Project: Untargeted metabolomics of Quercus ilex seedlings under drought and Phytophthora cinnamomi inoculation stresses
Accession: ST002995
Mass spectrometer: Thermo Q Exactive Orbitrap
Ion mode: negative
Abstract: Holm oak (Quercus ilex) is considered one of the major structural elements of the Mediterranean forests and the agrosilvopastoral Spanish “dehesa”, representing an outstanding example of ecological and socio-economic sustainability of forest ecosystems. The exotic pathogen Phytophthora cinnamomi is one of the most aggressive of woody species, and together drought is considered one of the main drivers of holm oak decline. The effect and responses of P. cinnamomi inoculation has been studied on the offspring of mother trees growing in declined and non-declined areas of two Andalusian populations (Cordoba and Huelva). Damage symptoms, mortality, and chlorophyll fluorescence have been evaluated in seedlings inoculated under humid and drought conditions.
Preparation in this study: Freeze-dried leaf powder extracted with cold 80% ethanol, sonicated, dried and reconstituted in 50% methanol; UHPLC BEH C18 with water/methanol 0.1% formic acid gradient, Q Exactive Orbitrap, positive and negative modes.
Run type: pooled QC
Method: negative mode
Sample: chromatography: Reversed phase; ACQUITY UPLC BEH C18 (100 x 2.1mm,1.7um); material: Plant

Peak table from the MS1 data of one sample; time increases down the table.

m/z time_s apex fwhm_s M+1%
164.0351 105 1.0e6 7 -
116.9068 105 1.0e6 6 -
278.0277 105 7.2e5 8 15
647.2031 105 6.1e5 4 -
160.8967 105 4.4e5 5 -
451.1450 106 7.8e5 6 27
167.0347 107 2.3e6 11 8
89.0243 107 1.7e6 13 -
205.0350 107 1.5e6 13 8
123.0449 107 1.2e6 11 -
121.0292 107 6.4e5 159 -
865.1974 107 4.3e6 8 49
963.1741 107 6.5e5 8 43
234.0978 108 4.5e5 6 -
903.1248 109 5.9e5 6 53
112.9896 111 1.9e6 18 -
331.0666 111 1.1e6 7 16
221.9464 111 4.4e5 97 -
532.0485 112 2.2e6 7 56
680.1005 112 7.2e5 7 64
767.1453 112 4.7e5 8 39
671.0590 112 4.5e5 4 65
147.0661 112 1.1e6 8 -
173.0816 112 8.3e5 12 -
576.0524 113 2.3e6 6 61
538.0550 113 1.2e6 5 49
587.0432 113 7.9e5 5 53
526.0560 113 5.7e5 5 51
112.4205 113 5.0e5 11 -
441.0438 114 3.6e6 6 16
457.0594 114 1.1e6 7 18
576.5225 114 5.0e5 7 67
381.1297 115 8.1e5 7 20
78.9589 116 4.4e6 10 -
897.1872 116 6.5e5 5 43
187.0245 117 4.7e5 8 -
154.0507 117 4.3e5 10 -
124.0402 117 4.3e5 10 -
779.2452 118 1.0e6 5 31
563.1606 119 1.0e6 5 20
205.0714 119 4.5e5 6 -
112.4206 121 4.8e5 10 -
78.9589 123 4.3e6 8 -
299.0402 124 5.2e5 6 -
691.1059 125 2.6e6 7 36
661.1167 125 4.9e5 6 31
629.1060 125 4.7e5 8 36
164.0715 125 6.6e5 9 -
89.0243 126 1.6e6 14 -
87.0086 126 1.0e6 55 -
451.1451 129 2.0e6 27 20
113.5543 129 5.7e5 12 -
373.0534 129 2.0e6 7 15
368.0615 129 1.0e6 9 19
435.0927 129 6.3e5 10 25
425.0251 129 6.0e5 7 22
385.1346 129 4.8e5 7 -
303.0505 130 3.7e6 8 17
132.8676 130 1.8e6 89 -
611.1397 130 1.0e6 5 33
134.8649 130 9.1e5 89 -
228.0510 130 7.5e5 15 9
401.0274 130 5.5e5 8 -
449.9884 130 5.4e5 8 -
423.0009 130 4.4e5 8 26
501.0201 131 5.5e5 8 -
411.1056 131 4.3e5 9 28
321.0610 131 4.2e5 13 -
112.9821 132 1.8e6 6 -
473.1062 132 1.6e6 7 17
377.1083 132 4.9e5 7 -
489.1220 132 4.7e5 6 20
503.1170 133 5.9e5 24 -
401.1082 133 1.1e6 8 -
136.8629 135 5.2e5 53 -
153.0191 136 4.4e6 12 -
181.0504 136 4.5e5 13 -
591.1137 137 7.3e5 29 -
680.6021 137 4.6e5 15 16
131.0347 140 1.3e6 11 -
78.9589 141 4.1e6 10 -
112.4201 141 5.6e5 24 -
113.5555 141 5.0e5 7 -
112.9819 142 1.9e6 14 -
483.0773 142 4.7e5 9 31
96.9663 142 4.3e5 15 -
295.1028 142 3.0e6 11 12
393.0799 142 5.7e5 11 15
146.9384 143 1.0e6 134 -
78.9589 146 4.4e6 7 -
173.0816 146 2.2e6 19 10
294.8707 146 4.7e5 65 -
113.5541 148 4.5e5 6 -
89.0243 151 1.5e6 17 -
279.1080 151 9.2e5 28 15
198.9361 153 3.2e6 107 -
190.9282 153 2.1e6 136 -
536.0692 154 3.1e6 15 21
204.9019 154 1.3e6 96 -
247.8575 154 7.3e5 45 -
132.9461 154 5.6e5 50 -
309.1185 154 4.8e5 15 -
585.0577 154 4.3e5 13 46
314.9049 155 1.3e6 62 -
198.9177 155 7.7e5 65 -
536.5709 156 1.6e6 15 -
315.0717 156 1.3e6 14 16
78.9589 157 4.6e6 12 -
96.9600 157 2.5e6 4 -
117.9285 160 9.2e5 163 -
114.9338 160 4.3e5 159 -
284.9155 161 6.8e5 50 -
142.9748 164 2.2e6 159 -
98.9737 164 6.1e5 155 -
178.9774 164 5.0e5 161 -
216.9281 165 4.3e6 98 -
207.9309 165 4.3e6 107 -
241.8917 165 4.0e6 103 2
196.8943 165 2.0e6 136 -
89.0243 165 1.4e6 7 -
154.9280 165 1.2e6 67 -
309.8790 165 8.8e5 49 -
285.9081 165 7.6e5 89 -
293.8632 165 5.4e5 45 -
336.8867 165 4.4e5 63 -
96.9600 166 2.1e6 5 -
291.8742 166 7.7e5 46 -
439.0487 169 1.1e6 18 22
423.0331 169 8.8e5 13 14
113.5539 169 4.8e5 5 -
112.4212 169 4.7e5 4 -
96.9602 170 1.7e6 5 -
96.9719 170 8.2e5 7 -
225.8969 170 4.6e5 63 -
156.9249 170 4.3e5 47 -
233.9303 170 4.2e5 83 -
89.0243 171 1.5e6 6 5
145.9305 171 1.1e6 109 -
239.9027 171 7.1e5 68 -
112.4201 171 4.6e5 16 -
232.9440 172 1.0e6 104 -
75.0086 173 8.0e5 180 -
248.9600 174 1.0e6 67 -
102.9566 174 4.7e5 94 -
78.9589 175 3.7e6 16 -
180.9728 175 5.7e5 107 -
117.0554 176 6.7e5 10 -
174.9558 177 1.6e6 127 -
503.1169 178 2.4e6 5 17
441.1164 178 9.2e5 5 16
519.1322 178 8.3e5 5 22
405.1396 179 9.8e5 5 18
89.0243 180 1.5e6 22 -
87.0086 180 9.6e5 199 -
691.1064 181 8.3e5 7 30
112.4204 181 4.8e5 6 -
423.0332 182 1.3e6 5 17
439.0486 182 1.3e6 5 15
221.9465 182 5.7e5 56 -
323.0404 182 4.4e5 5 -
343.1027 182 4.4e5 5 -
112.9895 183 2.0e6 53 -
423.0595 183 5.9e5 3 -
633.0725 184 4.0e6 4 29
591.1559 184 3.8e6 3 23
316.0324 184 1.9e6 4 30
643.1273 184 6.3e5 3 -
198.0769 185 3.0e6 5 10
701.0701 185 8.9e5 3 85
795.0815 185 7.9e5 3 89
757.0836 185 4.7e5 4 -
296.0536 185 4.7e5 7 -
156.0664 186 2.3e6 11 8
123.0449 186 6.9e5 7 -
407.0956 186 4.7e5 10 -
309.1186 186 3.7e6 6 13
697.0553 186 8.6e5 4 70
685.0564 186 7.2e5 4 73
609.1244 186 7.2e5 6 30
538.0550 186 4.2e5 3 33
680.1007 187 2.6e6 4 71
735.0530 187 1.2e6 4 58
112.9818 188 2.4e6 17 -
550.0304 188 1.7e6 3 43
528.0358 188 7.7e5 3 51
672.1033 189 9.2e5 3 62
399.1502 189 7.1e5 4 -
782.0595 190 1.8e6 3 78
463.1089 190 1.0e6 3 -
783.5683 190 8.4e5 7 -
331.1030 190 8.0e5 5 -
363.1293 190 6.5e5 4 -
377.1081 190 5.3e5 8 -
318.0977 191 1.0e6 4 15
659.0472 191 6.8e5 3 40
113.5544 191 4.9e5 19 -
112.4208 191 4.7e5 13 -
621.0510 191 4.4e5 4 47
881.1924 191 3.4e6 5 50
323.1342 191 3.2e6 7 15
754.0904 191 1.0e6 5 71
421.1116 191 5.0e5 7 -
218.1030 192 2.2e6 7 10
401.1083 192 2.1e6 4 20
671.0960 192 1.4e6 3 84
483.0776 193 3.0e6 3 26
487.1089 193 2.9e6 3 23
881.0445 193 1.1e6 3 32
897.1880 193 6.6e5 5 54
581.0544 193 5.9e5 3 -
390.0223 193 5.8e5 3 -
463.4916 193 4.8e5 3 -
329.0874 193 4.6e5 6 -
347.0976 193 4.3e5 7 -
189.0403 193 4.3e5 6 -
830.0964 194 1.5e6 4 102
299.0767 194 6.5e5 6 -
865.1973 194 5.4e5 3 41
497.1295 195 2.0e6 3 28
335.1343 195 1.7e6 3 11
198.0405 195 6.0e5 6 -
549.1020 195 5.2e5 6 -
360.1295 195 4.9e5 4 -
592.6229 195 4.7e5 15 -
466.9890 195 4.6e5 4 -
528.0353 195 4.5e5 4 66
748.1088 196 3.2e6 3 88
475.0331 196 2.2e6 6 53
533.0693 196 9.9e5 7 24
625.1155 196 6.1e5 3 48
443.1766 196 4.9e5 4 -
536.0693 196 2.2e6 3 50
184.0612 196 9.1e5 6 -
928.1078 196 5.3e5 3 96
541.0250 196 5.1e5 4 67
449.1295 196 4.6e5 10 -
327.0505 197 3.9e6 4 19
561.0644 197 3.2e6 3 22
509.0926 197 1.7e6 3 27
610.0588 197 1.6e6 6 65
279.1081 197 1.5e6 6 13
849.1272 197 1.2e6 3 44
531.0747 197 8.9e5 4 -
499.0642 197 5.1e5 3 -
451.1240 198 2.9e6 8 22
316.0324 198 2.5e6 3 31
834.1094 198 1.1e6 3 83
732.0954 198 7.0e5 3 85
978.1413 198 5.5e5 3 120
720.1578 198 4.9e5 7 90
112.9887 199 1.6e6 11 -
405.0820 199 1.1e6 8 20
601.0539 200 3.5e6 4 68
651.5205 200 1.6e6 3 78
662.0411 200 1.6e6 4 69
659.0590 200 1.0e6 3 53
609.0516 200 6.7e5 5 56
619.0635 200 6.3e5 3 43
674.5235 200 5.9e5 3 74
647.0470 200 4.3e5 4 56
204.0299 201 1.9e6 6 9
617.0684 201 1.4e6 3 55
891.1316 201 8.7e5 4 77
881.1923 201 3.7e6 4 51
467.1190 201 2.0e6 3 24
1039.2146 201 5.3e5 4 70
345.1185 201 5.2e5 8 -
411.1291 201 4.8e5 7 -
123.0449 201 4.5e5 5 -
112.9817 202 2.0e6 31 -
584.1241 202 1.7e6 16 62
211.0609 202 9.9e5 5 -
620.0720 202 9.2e5 4 56
519.1026 202 5.1e5 7 49
353.0872 203 2.2e6 7 17
754.0909 203 1.1e6 4 76
355.0665 203 9.1e5 7 18
419.0979 204 1.1e6 8 25
951.0730 204 8.1e5 4 42
663.1353 204 5.8e5 5 71
618.0553 204 5.1e5 4 46
279.1081 205 3.1e6 5 10
366.0823 205 1.6e6 4 19
606.1610 205 7.7e5 3 -
313.0561 205 4.4e5 5 -
576.6280 206 1.5e6 4 10
145.0504 206 1.2e6 6 -
315.1082 206 7.8e5 6 -
183.0295 206 9.6e5 6 -
359.0979 206 7.2e5 7 -
132.8676 206 5.3e5 18 -
313.0925 206 4.4e5 7 -
465.1035 207 9.9e5 8 22
671.0973 207 7.3e5 4 68
697.0947 207 6.8e5 18 35
723.1555 207 5.1e5 6 32
599.1158 208 1.6e6 9 39
203.0558 208 9.8e5 6 -
676.0519 208 6.8e5 16 -
677.0577 208 6.7e5 9 40
785.0834 208 6.4e5 3 -
664.0696 209 3.2e6 4 71
591.1140 209 6.4e5 13 -
953.1403 209 4.9e5 3 78
441.0819 210 4.9e5 8 -
963.1742 210 4.5e5 10 -
433.0770 210 1.9e6 8 23
479.0824 210 1.8e6 4 23
463.0878 210 1.7e6 9 33
509.0927 210 1.3e6 9 27
437.1082 210 8.8e5 8 22
531.0538 210 8.1e5 8 -
708.0773 210 6.7e5 4 65
125.0240 210 6.5e5 7 -
109.0292 210 6.4e5 6 -
469.0537 210 6.4e5 4 20
315.0717 210 6.2e5 7 -
169.0140 211 2.5e6 5 7
327.0504 211 1.4e6 8 18
561.0646 211 9.0e5 9 -
483.0772 211 6.3e5 5 29
281.0298 211 5.9e5 6 -
514.0378 212 3.7e6 3 54
745.1390 212 1.3e6 4 39
754.0905 212 8.2e5 4 -
323.1341 212 6.7e5 6 -
519.1025 212 4.4e5 5 -
746.0932 213 4.2e6 4 78
203.0824 213 3.6e6 4 13
181.0504 213 2.9e6 5 9
620.0718 213 9.0e5 5 54
343.1027 213 8.9e5 6 -
271.0697 213 7.5e5 5 -
686.0634 213 5.7e5 4 70
247.1182 213 4.8e5 5 -
883.2003 213 4.8e5 3 -
497.1296 214 5.0e5 11 28
429.1032 215 2.5e6 6 18
383.0977 215 1.5e6 6 19
89.0243 215 1.3e6 236 -
419.1189 215 1.1e6 3 15
652.1322 215 1.1e6 4 84
173.0088 215 9.2e5 6 -
577.1732 215 6.8e5 17 -
611.0670 215 6.3e5 4 46
617.0482 215 5.8e5 3 74
329.0873 215 4.8e5 6 -
481.0748 215 4.3e5 6 -
255.0506 216 5.5e5 6 -
355.0665 216 5.9e5 8 22
613.1110 217 4.5e6 8 36
863.2039 217 4.3e6 4 47
691.1273 217 3.8e6 8 28
645.1217 217 3.3e6 17 34
575.1185 217 2.2e6 18 -
158.0819 217 8.8e5 5 -
695.0701 217 7.9e5 17 48
144.2859 217 5.4e5 8 -
299.0767 217 5.2e5 6 -
573.1036 217 4.9e5 14 42
640.1294 217 4.7e5 13 39
707.1603 218 1.0e6 8 33
621.1247 218 6.2e5 4 35
399.0538 218 5.4e5 5 -
753.1293 218 4.7e5 4 41
383.0379 219 2.9e6 5 14
451.1239 219 1.9e6 7 25
353.0484 219 1.1e6 4 -
395.1915 219 9.1e5 8 -
319.0851 219 8.4e5 5 -
571.1302 219 7.1e5 4 19
417.1033 219 6.6e5 6 17
663.1348 220 8.3e5 5 67
725.2075 220 6.9e5 3 46
183.0660 221 1.1e6 5 -
528.0353 221 1.1e6 4 52
359.0978 221 7.9e5 4 20
677.1499 221 5.4e5 6 34
751.1506 221 2.6e6 4 39
963.1741 221 2.0e6 3 43
112.9822 221 1.9e6 13 -
371.0977 221 1.2e6 4 -
728.1553 221 8.3e5 12 -
512.0587 221 7.5e5 3 49
887.1795 221 7.1e5 4 51
96.1363 221 6.6e5 3 -
96.1344 221 6.4e5 3 -
183.0295 221 5.7e5 5 -
863.1814 221 4.8e5 3 -
112.4205 221 4.2e5 10 -
664.0700 222 3.9e6 3 67
933.0628 222 3.6e6 3 89
624.0749 222 2.3e6 3 65
587.0565 222 1.7e6 4 51
739.1870 222 8.7e5 9 46
725.1716 223 3.8e6 8 -
475.0331 223 6.9e5 5 44
313.0561 223 6.0e5 4 -
672.1036 223 5.4e5 3 66
249.1340 223 4.7e5 5 -
